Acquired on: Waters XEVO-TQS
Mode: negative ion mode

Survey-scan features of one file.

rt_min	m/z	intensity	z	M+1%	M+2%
6.97	136.499	1.2e7	-	-	-
6.97	353.187	1.1e7	-	-	-
6.97	353.059	1.1e7	-	-	-
7.00	233.066	1.4e7	-	-	-
7.00	234.987	1.4e7	-	-	-
7.00	230.888	1.1e7	-	-	-
7.04	133.105	2.8e7	-	-	-
7.04	232.681	2.0e7	-	-	-
7.04	232.617	2.0e7	-	-	-
7.04	232.874	1.9e7	-	-	-
7.04	232.745	1.8e7	-	-	-
7.04	232.553	1.7e7	-	-	-
7.04	232.489	1.7e7	-	-	-
7.04	234.602	1.6e7	-	-	-
7.04	234.731	1.5e7	-	-	-
7.04	234.474	1.4e7	-	-	-
7.04	136.691	1.3e7	-	-	-
7.04	232.297	1.2e7	-	-	-
7.04	235.051	1.2e7	-	-	-
7.07	132.849	3.0e7	-	-	-
7.07	232.809	2.2e7	-	-	-
7.07	136.819	1.3e7	-	-	-
7.07	234.410	1.2e7	-	-	-
7.10	134.898	3.9e7	-	-	-
7.10	134.770	3.5e7	-	-	-
7.10	135.090	2.7e7	-	-	-
7.10	136.627	1.4e7	-	-	-
7.10	137.011	1.2e7	-	-	-
7.14	134.962	3.4e7	-	-	-
7.14	134.578	3.3e7	-	-	-
7.17	136.947	1.3e7	-	-	-
7.17	136.435	1.1e7	-	-	-
7.44	234.859	1.4e7	-	-	-
7.44	232.361	1.2e7	-	-	-
7.72	230.760	1.1e7	-	-	-
7.78	232.489	1.7e7	-	-	-
7.82	255.541	1.3e8	-	-	-
7.82	255.477	1.3e8	-	-	-
7.82	255.413	1.3e8	-	-	-
7.82	255.349	1.3e8	-	-	-
7.82	255.285	1.3e8	-	-	-
7.82	255.157	1.3e8	-	-	-
7.82	255.029	1.3e8	-	-	-
7.82	255.221	1.3e8	-	-	-
7.82	255.605	1.3e8	-	-	-
7.82	255.669	9.6e7	-	-	-
7.82	256.053	7.2e7	-	-	-
7.82	255.733	6.8e7	-	-	-
7.82	255.797	6.7e7	-	-	-
7.82	256.182	6.6e7	-	-	-
7.82	256.117	6.6e7	-	-	-
7.82	255.989	6.5e7	-	-	-
7.82	256.246	6.4e7	-	-	-
7.82	255.925	6.3e7	-	-	-
7.82	255.861	6.1e7	-	-	-
7.82	232.938	1.7e7	-	-	-
7.82	234.666	1.6e7	-	-	-
7.82	234.795	1.5e7	-	-	-
7.82	233.130	1.4e7	-	-	-
7.82	234.538	1.3e7	-	-	-
7.82	230.568	1.1e7	-	-	-
7.99	281.026	3.6e7	-	-	-
7.99	281.218	3.3e7	-	-	-
7.99	281.346	3.2e7	-	-	-
7.99	280.834	3.2e7	-	-	-
7.99	281.410	3.1e7	-	-	-
7.99	281.282	3.1e7	-	-	-
7.99	281.090	3.1e7	-	-	-
7.99	280.962	3.0e7	-	-	-
7.99	280.898	3.0e7	-	-	-
7.99	281.474	2.6e7	-	-	-
7.99	281.538	2.5e7	-	-	-
7.99	280.770	2.2e7	-	-	-
7.99	281.602	1.8e7	-	-	-
7.99	280.706	1.2e7	-	-	-
8.09	403.257	2.8e7	-	-	-
8.09	403.128	2.7e7	-	-	-
8.09	403.193	2.6e7	-	-	-
8.09	402.936	2.6e7	-	-	-
8.09	402.872	2.6e7	-	-	-
8.09	403.321	2.5e7	-	-	-
8.09	403.000	2.3e7	-	-	-
8.09	403.449	2.2e7	-	-	-
8.09	403.064	2.2e7	-	-	-
8.09	403.513	2.0e7	-	-	-
8.09	402.808	1.7e7	-	-	-
8.16	247.729	2.1e7	-	-	-
8.19	178.700	6.5e7	-	-	-
8.19	178.892	6.0e7	-	-	-
8.19	178.444	4.9e7	-	-	-
8.19	178.380	4.5e7	-	-	-
8.19	180.941	3.4e7	-	-	-
8.19	180.877	3.4e7	-	-	-
8.19	180.557	3.4e7	-	-	-
8.19	181.069	2.8e7	-	-	-
8.19	180.365	2.4e7	-	-	-
8.22	179.020	6.3e7	-	-	-
8.22	178.636	6.0e7	-	-	-
8.22	179.084	5.9e7	-	-	-
8.22	178.572	5.8e7	-	-	-
8.22	178.508	5.3e7	-	-	-
8.22	180.685	3.5e7	-	-	-
8.22	180.749	3.4e7	-	-	-
8.22	181.005	3.4e7	-	-	-
8.22	179.212	3.2e7	-	-	-
8.22	180.621	3.0e7	-	-	-
8.22	180.493	2.8e7	-	-	-
8.22	181.133	2.6e7	-	-	-
8.22	181.197	2.1e7	-	-	-
8.22	179.276	1.7e7	-	-	-
8.22	180.301	1.1e7	-	-	-
8.26	178.828	6.4e7	-	-	-
8.26	178.764	6.2e7	-	-	-
8.26	178.956	6.0e7	-	-	-
8.26	179.148	4.5e7	-	-	-
8.26	178.316	2.5e7	-	-	-
8.29	180.813	3.5e7	-	-	-
8.33	180.429	2.6e7	-	-	-
8.36	181.261	1.1e7	-	-	-
8.39	155.903	4.0e7	-	-	-
8.39	155.711	3.7e7	-	-	-
8.39	155.839	3.7e7	-	-	-
8.39	157.504	2.9e7	-	-	-
8.39	157.312	1.5e7	-	-	-
8.43	283.395	1.3e8	-	-	-
8.43	283.331	1.3e8	-	-	-
8.43	283.267	1.3e8	-	-	-
8.43	283.203	1.3e8	-	-	-
8.43	283.139	1.3e8	-	-	-
8.43	283.075	1.3e8	-	-	-
8.43	283.011	1.3e8	-	-	-
8.43	282.947	1.3e8	-	-	-
8.43	282.883	1.3e8	-	-	-
8.43	282.819	1.3e8	-	-	-
8.43	283.459	1.3e8	-	-	-
8.43	283.523	1.3e8	-	-	-
8.43	283.587	1.3e8	-	-	-
8.43	282.755	1.3e8	-	-	-
8.43	283.651	1.3e8	-	-	-
8.43	282.691	6.5e7	-	-	-
8.43	351.074	3.8e7	-	-	-
8.43	155.967	3.6e7	-	-	-
8.43	155.775	3.5e7	-	-	-
8.43	156.095	3.5e7	-	-	-
8.43	155.518	3.4e7	-	-	-
8.43	158.016	3.0e7	-	-	-
8.43	350.882	2.6e7	-	-	-
8.43	224.549	2.0e7	-	-	-
8.43	224.613	1.9e7	-	-	-
8.43	224.933	1.8e7	-	-	-
8.43	224.869	1.7e7	-	-	-
8.43	224.741	1.7e7	-	-	-
8.43	226.790	1.7e7	-	-	-
8.43	224.805	1.6e7	-	-	-
8.43	224.997	1.5e7	-	-	-
8.43	257.782	1.4e7	-	-	-
8.43	257.654	1.4e7	-	-	-
8.43	137.075	1.4e7	-	-	-
8.43	257.462	1.3e7	-	-	-
8.43	224.485	1.3e7	-	-	-
8.43	226.982	1.3e7	-	-	-
8.43	253.812	1.3e7	-	-	-
8.43	253.876	1.2e7	-	-	-
8.43	230.696	1.2e7	-	-	-
8.43	341.022	1.2e7	-	-	-
8.43	226.854	1.2e7	-	-	-
8.43	247.345	1.2e7	-	-	-
8.43	226.726	1.2e7	-	-	-
8.43	257.846	1.2e7	-	-	-
8.43	257.590	1.2e7	-	-	-
8.43	226.918	1.2e7	-	-	-
8.43	224.421	1.2e7	-	-	-
8.43	226.470	1.2e7	-	-	-
8.43	253.940	1.2e7	-	-	-
8.43	341.278	1.1e7	-	-	-
8.43	278.465	1.1e7	-	-	-
8.43	347.681	1.1e7	-	-	-
8.43	226.598	1.1e7	-	-	-
8.43	225.125	1.1e7	-	-	-
8.43	137.139	1.1e7	-	-	-
8.43	340.958	1.0e7	-	-	-
8.43	278.593	1.0e7	-	-	-
8.43	160.065	1.0e7	-	-	-
8.43	257.974	1.0e7	-	-	-
8.43	278.721	9.9e6	-	-	-
8.43	226.534	9.9e6	-	-	-
8.46	459.087	1.3e8	-	-	-
8.46	459.151	1.3e8	-	-	-
8.46	459.215	1.3e8	-	-	-
8.46	459.279	1.3e8	-	-	-
8.46	459.343	1.3e8	-	-	-
8.46	459.407	1.3e8	-	-	-
8.46	459.471	1.3e8	-	-	-
8.46	459.023	1.3e8	-	-	-
8.46	458.959	1.3e8	-	-	-
8.46	458.895	1.3e8	-	-	-
8.46	459.535	1.3e8	-	-	-
8.46	459.599	1.3e8	-	-	-
8.46	459.663	1.0e8	-	-	-
8.46	458.830	9.4e7	-	-	-
